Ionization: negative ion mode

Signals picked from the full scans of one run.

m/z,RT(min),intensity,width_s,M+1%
265.148,12.58,1.1e1,5,-
129.869,12.59,1.2e1,7,-
117.927,12.60,2.1e1,14,-
163.871,12.60,8.7e0,5,-
184.855,12.60,7.1e0,3,-
138.870,12.61,4.2e1,15,-
125.872,12.61,2.8e1,5,-
127.873,12.61,1.9e1,3,-
572.422,12.61,1.6e1,7,-
140.870,12.62,1.4e1,5,-
102.912,12.62,8.7e0,4,-
115.921,12.63,4.2e1,4,-
316.731,12.63,1.5e1,4,-
195.809,12.63,6.3e1,16,-
311.169,12.63,6.1e1,9,-
134.892,12.63,2.3e1,4,-
146.938,12.63,9.2e0,7,-
199.803,12.64,3.3e1,3,-
263.162,12.64,6.8e0,4,-
698.516,12.65,7.1e0,4,-
102.946,12.66,2.0e1,6,-
134.875,12.68,3.5e1,10,-
250.143,12.68,9.1e0,9,-
103.916,12.68,8.1e0,3,-
711.551,12.68,6.1e0,5,-
128.870,12.68,7.1e0,4,-
312.156,12.70,1.2e1,4,-
159.869,12.70,1.1e1,5,-
140.866,12.71,1.5e1,6,-
117.931,12.73,1.5e1,3,-
143.862,12.73,6.7e0,9,-
136.876,12.74,4.9e1,5,-
140.866,12.74,1.5e1,6,-
572.434,12.74,1.5e1,4,-
277.154,12.74,9.8e0,4,-
136.872,12.74,4.9e1,26,-
153.869,12.74,6.5e0,6,-
199.805,12.75,4.4e1,9,-
102.950,12.75,1.7e1,4,-
178.974,12.75,6.1e0,4,-
